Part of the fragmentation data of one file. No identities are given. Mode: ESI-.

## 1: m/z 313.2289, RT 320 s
|| Product m/z || Abundance % ||
|| 313.229 || 100 ||
|| 295.219 || 12 ||
|| 175.087 || 8 ||
|| 174.085 || 7 ||
|| 202.079 || 7 ||
|| 115.040 || 6 ||
|| 173.082 || 5 ||
|| 269.119 || 4 ||

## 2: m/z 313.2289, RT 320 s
|| Product m/z || Abundance % ||
|| 311.223 || 100 ||

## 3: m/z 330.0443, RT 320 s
|| Product m/z || Abundance % ||
|| 330.044 || 100 ||

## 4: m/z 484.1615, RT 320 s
|| Product m/z || Abundance % ||
|| 484.161 || 100 ||

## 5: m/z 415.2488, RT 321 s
|| Product m/z || Abundance % ||
|| 415.249 || 100 ||

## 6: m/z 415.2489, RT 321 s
|| Product m/z || Abundance % ||
|| 415.249 || 100 ||
|| 194.059 || 45 ||

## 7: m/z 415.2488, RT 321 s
|| Product m/z || Abundance % ||
|| 415.249 || 100 ||
|| 194.059 || 45 ||

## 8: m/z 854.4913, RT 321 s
|| Product m/z || Abundance % ||
|| 854.492 || 100 ||

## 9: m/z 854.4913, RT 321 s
|| Product m/z || Abundance % ||
|| 96.960 || 100 ||
|| 854.491 || 54 ||

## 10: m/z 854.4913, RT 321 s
|| Product m/z || Abundance % ||
|| 96.960 || 100 ||
|| 854.492 || 51 ||

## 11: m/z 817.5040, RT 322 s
|| Product m/z || Abundance % ||
|| 817.504 || 100 ||
|| 710.482 || 82 ||
|| 754.508 || 38 ||
|| 384.261 || 28 ||
|| 680.471 || 14 ||

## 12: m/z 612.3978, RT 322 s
|| Product m/z || Abundance % ||
|| 612.398 || 100 ||

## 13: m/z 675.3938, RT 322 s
|| Product m/z || Abundance % ||
|| 675.394 || 100 ||

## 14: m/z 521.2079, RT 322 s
|| Product m/z || Abundance % ||
|| 521.208 || 100 ||

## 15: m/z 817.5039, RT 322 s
|| Product m/z || Abundance % ||
|| 817.505 || 100 ||
|| 816.500 || 15 ||

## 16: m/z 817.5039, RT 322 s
|| Product m/z || Abundance % ||
|| 710.483 || 100 ||
|| 680.472 || 22 ||
|| 270.219 || 19 ||
|| 252.208 || 15 ||

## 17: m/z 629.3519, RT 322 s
|| Product m/z || Abundance % ||
|| 629.352 || 100 ||

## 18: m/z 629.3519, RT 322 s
|| Product m/z || Abundance % ||
|| 202.079 || 100 ||
|| 566.356 || 90 ||

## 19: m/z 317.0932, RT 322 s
|| Product m/z || Abundance % ||
|| 317.093 || 100 ||

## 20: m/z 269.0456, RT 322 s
|| Product m/z || Abundance % ||
|| 269.046 || 100 ||

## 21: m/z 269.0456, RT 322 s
|| Product m/z || Abundance % ||
|| 269.046 || 100 ||
|| 202.079 || 4 ||

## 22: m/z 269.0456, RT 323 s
|| Product m/z || Abundance % ||
|| 269.046 || 100 ||
|| 202.079 || 6 ||

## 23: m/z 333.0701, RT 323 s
|| Product m/z || Abundance % ||
|| 333.070 || 100 ||

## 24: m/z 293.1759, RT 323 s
|| Product m/z || Abundance % ||
|| 293.176 || 100 ||

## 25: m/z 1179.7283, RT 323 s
|| Product m/z || Abundance % ||
|| 756.523 || 100 ||
|| 712.497 || 75 ||
|| 422.197 || 38 ||
|| 353.126 || 33 ||
|| 384.261 || 32 ||
|| 175.027 || 28 ||
|| 176.035 || 18 ||
|| 682.487 || 10 ||
|| 757.525 || 10 ||
|| 713.499 || 7 ||
|| 366.250 || 6 ||
|| 414.272 || 4 ||

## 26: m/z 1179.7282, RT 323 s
|| Product m/z || Abundance % ||
|| 1179.728 || 100 ||

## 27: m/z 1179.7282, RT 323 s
|| Product m/z || Abundance % ||
|| 756.524 || 100 ||
|| 712.498 || 86 ||
|| 422.197 || 40 ||
|| 353.127 || 38 ||
|| 384.262 || 37 ||
|| 175.028 || 34 ||
|| 176.035 || 21 ||
|| 682.488 || 12 ||
|| 757.526 || 11 ||
|| 713.500 || 9 ||
|| 366.251 || 8 ||
|| 414.272 || 5 ||
|| 297.218 || 4 ||
|| 270.219 || 4 ||

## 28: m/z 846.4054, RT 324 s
|| Product m/z || Abundance % ||
|| 353.127 || 100 ||
|| 422.198 || 100 ||
|| 423.201 || 93 ||
|| 175.028 || 84 ||
|| 176.035 || 61 ||
|| 354.130 || 61 ||
|| 177.039 || 11 ||
|| 202.079 || 8 ||

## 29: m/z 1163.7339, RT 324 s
|| Product m/z || Abundance % ||
|| 1163.734 || 100 ||

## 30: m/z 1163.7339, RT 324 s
|| Product m/z || Abundance % ||
|| 696.503 || 100 ||
|| 422.197 || 92 ||
|| 740.529 || 90 ||
|| 353.126 || 87 ||
|| 175.027 || 67 ||
|| 176.035 || 44 ||
|| 398.277 || 31 ||
|| 380.266 || 9 ||
|| 697.505 || 9 ||
|| 741.532 || 9 ||
|| 423.200 || 5 ||
|| 235.181 || 5 ||
|| 270.219 || 5 ||
|| 297.218 || 5 ||

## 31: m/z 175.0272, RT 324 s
|| Product m/z || Abundance % ||
|| 175.028 || 100 ||
|| 147.033 || 7 ||

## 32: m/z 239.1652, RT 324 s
|| Product m/z || Abundance % ||
|| 239.165 || 100 ||

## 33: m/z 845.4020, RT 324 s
|| Product m/z || Abundance % ||
|| 422.197 || 100 ||
|| 353.127 || 80 ||
|| 175.028 || 51 ||
|| 176.035 || 32 ||
|| 423.200 || 4 ||

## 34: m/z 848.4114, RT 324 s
|| Product m/z || Abundance % ||
|| 175.028 || 100 ||
|| 354.130 || 98 ||
|| 176.034 || 96 ||
|| 424.203 || 95 ||
|| 423.201 || 93 ||
|| 355.133 || 72 ||
|| 353.127 || 66 ||
|| 422.197 || 44 ||
|| 177.038 || 40 ||
|| 425.206 || 38 ||
|| 712.498 || 25 ||
|| 356.135 || 24 ||
|| 88.988 || 22 ||
|| 756.524 || 21 ||
|| 202.079 || 16 ||
|| 178.040 || 15 ||
|| 384.262 || 12 ||

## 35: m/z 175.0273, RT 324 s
|| Product m/z || Abundance % ||
|| 175.028 || 100 ||
|| 147.033 || 7 ||

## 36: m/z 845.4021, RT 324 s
|| Product m/z || Abundance % ||
|| 422.198 || 100 ||
|| 353.127 || 74 ||
|| 175.028 || 55 ||
|| 176.035 || 35 ||
|| 423.201 || 5 ||

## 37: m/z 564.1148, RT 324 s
|| Product m/z || Abundance % ||
|| 564.115 || 100 ||

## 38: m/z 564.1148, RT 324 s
|| Product m/z || Abundance % ||
|| 501.119 || 100 ||
|| 254.058 || 36 ||
|| 361.071 || 35 ||
|| 61.988 || 17 ||
|| 362.079 || 8 ||
|| 202.079 || 7 ||
|| 502.122 || 5 ||
|| 305.082 || 4 ||

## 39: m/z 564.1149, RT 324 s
|| Product m/z || Abundance % ||
|| 501.119 || 100 ||
|| 254.059 || 39 ||
|| 361.072 || 38 ||
|| 61.988 || 18 ||
|| 362.078 || 8 ||
|| 502.122 || 7 ||
|| 202.079 || 6 ||
|| 305.082 || 4 ||

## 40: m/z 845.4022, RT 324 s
|| Product m/z || Abundance % ||
|| 422.197 || 100 ||
|| 353.127 || 79 ||
|| 175.028 || 55 ||
|| 176.035 || 35 ||
|| 423.200 || 5 ||

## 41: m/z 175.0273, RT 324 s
|| Product m/z || Abundance % ||
|| 93.934 || 100 ||
|| 175.027 || 71 ||
|| 94.046 || 57 ||

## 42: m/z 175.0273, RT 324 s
|| Product m/z || Abundance % ||
|| 175.028 || 100 ||
|| 147.033 || 23 ||
|| 119.038 || 4 ||

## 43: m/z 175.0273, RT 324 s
|| Product m/z || Abundance % ||
|| 175.028 || 100 ||
|| 147.033 || 22 ||

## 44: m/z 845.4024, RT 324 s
|| Product m/z || Abundance % ||
|| 175.028 || 100 ||
|| 176.035 || 80 ||
|| 353.127 || 65 ||
|| 422.197 || 18 ||
|| 202.079 || 16 ||
|| 310.073 || 5 ||
|| 147.033 || 5 ||
|| 148.041 || 5 ||

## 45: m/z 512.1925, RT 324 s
|| Product m/z || Abundance % ||
|| 512.192 || 100 ||

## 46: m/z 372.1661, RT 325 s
|| Product m/z || Abundance % ||
|| 372.166 || 100 ||

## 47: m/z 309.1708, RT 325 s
|| Product m/z || Abundance % ||
|| 309.171 || 100 ||

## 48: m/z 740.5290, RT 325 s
|| Product m/z || Abundance % ||
|| 740.529 || 100 ||

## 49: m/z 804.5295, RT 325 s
|| Product m/z || Abundance % ||
|| 804.529 || 100 ||
|| 697.507 || 58 ||
|| 741.533 || 26 ||
|| 758.530 || 11 ||
|| 714.505 || 9 ||
|| 696.504 || 9 ||
|| 398.277 || 9 ||
|| 399.280 || 8 ||
|| 202.079 || 6 ||
|| 698.509 || 3 ||
|| 740.534 || 3 ||
|| 380.267 || 2 ||
|| 381.271 || 2 ||
|| 713.501 || 2 ||

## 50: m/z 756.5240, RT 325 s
|| Product m/z || Abundance % ||
|| 756.524 || 100 ||

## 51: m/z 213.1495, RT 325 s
|| Product m/z || Abundance % ||
|| 213.150 || 100 ||

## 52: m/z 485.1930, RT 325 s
|| Product m/z || Abundance % ||
|| 422.197 || 100 ||
|| 423.200 || 28 ||
|| 485.193 || 9 ||
|| 353.127 || 7 ||
|| 424.203 || 5 ||

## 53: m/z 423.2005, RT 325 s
|| Product m/z || Abundance % ||
|| 422.197 || 100 ||
|| 423.200 || 28 ||

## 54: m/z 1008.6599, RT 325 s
|| Product m/z || Abundance % ||
|| 251.129 || 100 ||
|| 756.524 || 79 ||
|| 712.497 || 66 ||
|| 1008.660 || 31 ||
|| 207.139 || 30 ||
|| 384.261 || 23 ||
|| 682.487 || 8 ||
|| 757.526 || 8 ||
|| 713.499 || 7 ||
|| 366.250 || 5 ||
|| 252.132 || 4 ||

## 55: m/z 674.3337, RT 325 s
|| Product m/z || Abundance % ||
|| 422.197 || 100 ||
|| 353.127 || 86 ||
|| 175.027 || 56 ||
|| 176.035 || 38 ||
|| 251.129 || 35 ||
|| 207.139 || 11 ||
|| 202.079 || 8 ||
|| 423.200 || 5 ||

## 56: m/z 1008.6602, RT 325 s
|| Product m/z || Abundance % ||
|| 251.129 || 100 ||
|| 252.132 || 15 ||
|| 674.334 || 4 ||

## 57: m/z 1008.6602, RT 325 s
|| Product m/z || Abundance % ||
|| 251.129 || 100 ||
|| 756.523 || 77 ||
|| 712.497 || 67 ||
|| 1008.660 || 36 ||
|| 207.139 || 31 ||
|| 384.261 || 20 ||
|| 682.487 || 9 ||
|| 757.526 || 7 ||
|| 713.501 || 7 ||
|| 252.132 || 6 ||
|| 202.079 || 6 ||
|| 366.251 || 5 ||
|| 414.272 || 4 ||

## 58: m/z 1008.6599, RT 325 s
|| Product m/z || Abundance % ||
|| 251.129 || 100 ||
|| 756.524 || 75 ||
|| 712.498 || 64 ||
|| 207.139 || 30 ||
|| 1008.661 || 30 ||
|| 384.262 || 22 ||
|| 682.488 || 9 ||
|| 757.527 || 8 ||
|| 713.500 || 6 ||
|| 366.251 || 4 ||

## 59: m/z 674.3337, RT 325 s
|| Product m/z || Abundance % ||
|| 674.334 || 100 ||

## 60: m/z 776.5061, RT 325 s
|| Product m/z || Abundance % ||
|| 776.506 || 100 ||

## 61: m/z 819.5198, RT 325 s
|| Product m/z || Abundance % ||
|| 819.520 || 100 ||
|| 756.524 || 44 ||

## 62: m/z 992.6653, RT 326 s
|| Product m/z || Abundance % ||
|| 251.129 || 100 ||
|| 252.132 || 15 ||

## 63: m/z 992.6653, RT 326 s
|| Product m/z || Abundance % ||
|| 251.129 || 100 ||
|| 740.529 || 44 ||
|| 696.503 || 41 ||
|| 207.139 || 28 ||
|| 992.665 || 24 ||
|| 398.277 || 10 ||
|| 741.531 || 4 ||

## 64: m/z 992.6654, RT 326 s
|| Product m/z || Abundance % ||
|| 251.129 || 100 ||
|| 740.529 || 49 ||
|| 696.503 || 40 ||
|| 992.666 || 29 ||
|| 207.139 || 29 ||
|| 398.277 || 9 ||
|| 202.079 || 5 ||
|| 741.533 || 5 ||

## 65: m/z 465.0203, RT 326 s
|| Product m/z || Abundance % ||
|| 465.020 || 100 ||

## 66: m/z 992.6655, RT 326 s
|| Product m/z || Abundance % ||
|| 251.129 || 100 ||
|| 740.529 || 44 ||
|| 696.503 || 39 ||
|| 207.139 || 29 ||
|| 992.666 || 27 ||
|| 398.277 || 11 ||
|| 741.532 || 4 ||

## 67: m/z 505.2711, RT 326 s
|| Product m/z || Abundance % ||
|| 202.079 || 100 ||
|| 252.132 || 66 ||
|| 251.129 || 56 ||
|| 253.135 || 53 ||

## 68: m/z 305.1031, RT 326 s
|| Product m/z || Abundance % ||
|| 305.103 || 100 ||

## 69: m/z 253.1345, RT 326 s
|| Product m/z || Abundance % ||
|| 253.135 || 100 ||
|| 209.145 || 33 ||
|| 207.139 || 10 ||
|| 208.143 || 6 ||
|| 202.079 || 3 ||
|| 167.135 || 1 ||

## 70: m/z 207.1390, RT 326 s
|| Product m/z || Abundance % ||
|| 207.139 || 100 ||

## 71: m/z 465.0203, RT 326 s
|| Product m/z || Abundance % ||
|| 126.905 || 100 ||
|| 465.020 || 42 ||
|| 338.116 || 15 ||
|| 202.079 || 5 ||

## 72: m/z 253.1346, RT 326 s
|| Product m/z || Abundance % ||
|| 251.129 || 100 ||

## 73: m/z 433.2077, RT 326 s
|| Product m/z || Abundance % ||
|| 433.208 || 100 ||

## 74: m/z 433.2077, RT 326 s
|| Product m/z || Abundance % ||
|| 251.129 || 100 ||
|| 207.139 || 22 ||
|| 202.079 || 14 ||
